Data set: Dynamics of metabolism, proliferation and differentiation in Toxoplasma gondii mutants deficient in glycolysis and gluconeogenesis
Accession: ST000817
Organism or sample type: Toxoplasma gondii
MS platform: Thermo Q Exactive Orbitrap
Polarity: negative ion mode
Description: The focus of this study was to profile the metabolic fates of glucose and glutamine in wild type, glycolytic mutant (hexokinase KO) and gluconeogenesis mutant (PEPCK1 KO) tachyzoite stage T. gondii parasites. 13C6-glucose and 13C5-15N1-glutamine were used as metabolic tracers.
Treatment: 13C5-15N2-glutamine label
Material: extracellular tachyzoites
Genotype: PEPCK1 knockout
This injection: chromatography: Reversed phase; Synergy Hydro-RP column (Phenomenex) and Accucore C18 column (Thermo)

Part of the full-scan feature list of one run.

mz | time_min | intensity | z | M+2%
119.923 | 15.72 | 6.2e4 | - | -
384.275 | 15.74 | 6.0e4 | - | -
299.258 | 15.74 | 2.4e5 | 1 | -
828.450 | 15.74 | 1.6e5 | - | -
676.491 | 15.74 | 1.4e5 | - | -
622.307 | 15.74 | 1.3e5 | - | -
831.594 | 15.74 | 1.2e5 | - | -
667.418 | 15.74 | 1.0e5 | - | -
580.316 | 15.74 | 8.6e4 | - | -
321.243 | 15.74 | 7.9e4 | - | -
818.591 | 15.75 | 1.3e5 | - | -
706.383 | 15.75 | 1.2e5 | - | -
619.373 | 15.75 | 1.1e5 | - | -
847.645 | 15.75 | 9.6e4 | 1 | -
736.301 | 15.75 | 8.4e4 | - | -
719.533 | 15.75 | 7.8e4 | - | -
856.606 | 15.75 | 7.8e4 | 1 | -
811.531 | 15.75 | 7.3e4 | - | -
800.496 | 15.75 | 7.1e4 | - | -
134.048 | 15.75 | 6.5e4 | - | -
620.329 | 15.75 | 6.3e4 | - | -
321.210 | 15.75 | 6.1e4 | - | -
205.071 | 15.75 | 6.5e4 | - | -
303.144 | 15.75 | 6.0e4 | - | -
209.081 | 15.75 | 6.0e4 | - | -
830.591 | 15.76 | 2.8e5 | - | -
803.435 | 15.76 | 1.9e5 | 1 | -
887.563 | 15.76 | 1.9e5 | 1 | -
277.184 | 15.76 | 1.5e5 | - | -
860.693 | 15.76 | 1.3e5 | - | -
817.450 | 15.76 | 9.4e4 | - | -
830.456 | 15.76 | 8.6e4 | - | -
829.453 | 15.76 | 8.3e4 | - | -
788.417 | 15.76 | 8.0e4 | - | -
644.395 | 15.76 | 7.5e4 | - | -
797.512 | 15.76 | 7.3e4 | - | -
746.504 | 15.76 | 7.2e4 | - | -
321.153 | 15.76 | 7.2e4 | - | -
849.657 | 15.76 | 7.0e4 | - | -
731.630 | 15.76 | 6.9e4 | - | -
211.060 | 15.76 | 6.9e4 | - | -
663.480 | 15.76 | 1.7e5 | - | -
403.248 | 15.76 | 1.1e5 | - | -
383.222 | 15.76 | 8.3e4 | - | -
201.149 | 15.76 | 7.8e4 | - | -
112.998 | 15.76 | 6.5e4 | - | -
101.979 | 15.77 | 1.0e5 | - | -
355.958 | 15.77 | 6.9e4 | - | -
146.920 | 15.77 | 6.6e4 | - | -
179.034 | 15.78 | 1.1e5 | - | -
447.256 | 15.81 | 9.0e4 | - | -
172.097 | 15.81 | 6.0e4 | - | -
215.075 | 15.82 | 9.1e4 | - | -
193.050 | 15.82 | 7.6e4 | - | -
130.050 | 15.82 | 6.0e4 | - | -
213.112 | 15.82 | 1.8e5 | - | -
694.447 | 15.82 | 1.4e5 | - | -
645.407 | 15.82 | 1.3e5 | - | -
787.484 | 15.82 | 9.3e4 | - | -
284.113 | 15.82 | 9.2e4 | - | -
158.081 | 15.82 | 8.9e4 | - | -
844.946 | 15.82 | 8.2e4 | - | -
798.526 | 15.82 | 8.1e4 | - | -
158.900 | 15.82 | 7.8e4 | - | -
381.265 | 15.82 | 7.1e4 | - | -
800.497 | 15.82 | 6.4e4 | - | -
241.107 | 15.82 | 6.3e4 | - | -
275.113 | 15.82 | 6.0e4 | - | -
213.076 | 15.82 | 1.0e5 | - | -
619.373 | 15.82 | 9.2e4 | - | -
562.956 | 15.82 | 8.9e4 | - | -
216.853 | 15.82 | 7.9e4 | - | -
504.343 | 15.82 | 7.7e4 | - | -
522.283 | 15.83 | 1.3e5 | - | -
785.513 | 15.83 | 1.3e5 | - | -
138.859 | 15.83 | 1.2e5 | - | -
677.494 | 15.83 | 9.7e4 | - | -
310.156 | 15.83 | 8.8e4 | - | -
256.059 | 15.83 | 8.0e4 | - | -
817.451 | 15.83 | 7.8e4 | - | -
207.065 | 15.83 | 6.1e4 | - | -
859.688 | 15.83 | 2.3e5 | - | -
809.505 | 15.83 | 1.1e5 | - | -
819.594 | 15.83 | 7.3e4 | - | -
111.044 | 15.83 | 7.3e4 | - | -
269.139 | 15.83 | 6.3e4 | - | -
848.649 | 15.83 | 6.1e4 | - | -
829.453 | 15.84 | 7.8e4 | - | -
215.164 | 15.84 | 6.2e4 | - | -
157.010 | 15.85 | 6.9e4 | - | -
221.149 | 15.85 | 1.9e5 | - | -
834.615 | 15.85 | 8.4e4 | - | -
377.085 | 15.86 | 7.1e4 | - | -
629.405 | 15.86 | 8.4e4 | - | -
382.130 | 15.87 | 6.4e4 | - | -
762.464 | 15.87 | 1.2e5 | - | -
139.075 | 15.88 | 1.2e5 | - | -
225.112 | 15.88 | 1.2e5 | - | -
179.070 | 15.88 | 1.2e5 | - | -
215.092 | 15.88 | 1.1e5 | - | -
456.332 | 15.88 | 1.1e5 | - | -
184.933 | 15.88 | 9.9e4 | - | -
277.144 | 15.88 | 8.6e4 | - | -
211.060 | 15.88 | 8.1e4 | - | -
152.034 | 15.88 | 7.9e4 | - | -
173.044 | 15.88 | 7.5e4 | - | -
138.012 | 15.88 | 7.5e4 | - | -
381.151 | 15.88 | 7.2e4 | - | -
409.311 | 15.88 | 7.2e4 | - | -
257.175 | 15.88 | 6.9e4 | - | -
580.963 | 15.88 | 6.7e4 | - | -
130.991 | 15.88 | 6.7e4 | - | -
695.448 | 15.88 | 6.5e4 | - | -
894.943 | 15.88 | 6.1e4 | - | -
831.658 | 15.88 | 1.0e5 | - | -
559.315 | 15.88 | 9.9e4 | - | -
665.291 | 15.88 | 8.8e4 | - | -
786.480 | 15.88 | 8.2e4 | - | -
141.922 | 15.88 | 8.0e4 | - | -
136.973 | 15.88 | 6.9e4 | - | -
786.525 | 15.88 | 6.3e4 | - | -
816.448 | 15.89 | 1.7e5 | - | -
153.018 | 15.89 | 1.2e5 | - | -
748.520 | 15.89 | 1.2e5 | - | -
510.275 | 15.89 | 9.7e4 | - | -
226.800 | 15.89 | 8.5e4 | - | -
839.485 | 15.89 | 7.9e4 | - | -
216.087 | 15.89 | 7.0e4 | - | -
888.567 | 15.89 | 6.9e4 | - | -
189.076 | 15.89 | 6.8e4 | - | -
111.007 | 15.89 | 6.3e4 | - | -
239.165 | 15.89 | 6.0e4 | - | -
294.982 | 15.89 | 1.1e5 | - | -
197.044 | 15.89 | 6.2e4 | - | -
580.316 | 15.90 | 1.1e5 | - | -
215.032 | 15.90 | 1.0e5 | - | -
746.450 | 15.90 | 8.6e4 | - | -
171.830 | 15.90 | 8.6e4 | - | -
692.458 | 15.90 | 6.9e4 | - | -
572.327 | 15.90 | 6.9e4 | - | -
158.053 | 15.90 | 6.8e4 | - | -
588.291 | 15.90 | 6.4e4 | - | -
822.577 | 15.90 | 1.3e5 | - | -
787.524 | 15.90 | 1.2e5 | - | -
805.578 | 15.90 | 1.1e5 | - | -
757.317 | 15.90 | 1.1e5 | - | -
142.980 | 15.90 | 7.0e4 | - | -
205.050 | 15.90 | 6.0e4 | - | -
486.154 | 15.90 | 7.4e4 | - | -
823.521 | 15.91 | 6.1e4 | - | -
125.059 | 15.91 | 9.1e4 | - | -
805.361 | 15.91 | 6.9e4 | 1 | -
513.322 | 15.92 | 9.0e4 | - | -
128.034 | 15.92 | 8.8e4 | - | -
666.604 | 15.92 | 7.1e4 | - | -
119.946 | 15.93 | 1.2e5 | - | -
198.896 | 15.93 | 1.1e5 | - | -
285.207 | 15.93 | 6.3e4 | - | -
820.562 | 15.93 | 6.2e4 | - | -
215.009 | 15.94 | 9.6e4 | - | -
177.018 | 15.94 | 6.7e4 | - | -
556.258 | 15.94 | 6.6e4 | - | -
181.013 | 15.94 | 6.3e4 | - | -
174.886 | 15.94 | 6.8e4 | - | -
571.289 | 15.94 | 3.1e5 | 1 | -
755.319 | 15.94 | 2.3e5 | - | -
321.174 | 15.94 | 2.0e5 | - | -
544.349 | 15.94 | 9.2e4 | - | -
181.086 | 15.94 | 9.0e4 | - | -
505.339 | 15.94 | 7.6e4 | - | -
136.973 | 15.94 | 7.5e4 | - | -
138.012 | 15.94 | 6.6e4 | - | -
377.085 | 15.94 | 6.4e4 | - | -
668.415 | 15.95 | 1.0e5 | - | -
101.979 | 15.95 | 8.7e4 | - | -
154.013 | 15.95 | 8.1e4 | - | -
321.153 | 15.95 | 6.8e4 | - | -
243.160 | 15.95 | 1.1e5 | - | -
341.233 | 15.95 | 8.0e4 | - | -
256.059 | 15.95 | 7.2e4 | - | -
137.034 | 15.95 | 6.9e4 | - | -
164.034 | 15.95 | 6.4e4 | - | -
134.048 | 15.95 | 6.1e4 | - | -
756.321 | 15.96 | 1.0e5 | - | -
745.502 | 15.96 | 1.9e5 | - | -
838.481 | 15.96 | 1.7e5 | - | -
620.328 | 15.96 | 1.0e5 | - | -
829.453 | 15.96 | 7.9e4 | - | -
473.282 | 15.96 | 7.3e4 | - | -
794.546 | 15.96 | 7.1e4 | - | -
811.530 | 15.96 | 6.8e4 | - | -
186.084 | 15.97 | 1.3e5 | - | -
207.050 | 15.97 | 1.2e5 | - | -
624.953 | 15.97 | 1.1e5 | - | -
160.068 | 15.97 | 6.2e4 | - | -
303.144 | 15.97 | 6.2e4 | - | -
112.998 | 15.97 | 6.1e4 | - | -
247.118 | 15.97 | 1.6e5 | - | -
785.513 | 15.97 | 1.2e5 | - | -
213.014 | 15.97 | 1.1e5 | - | -
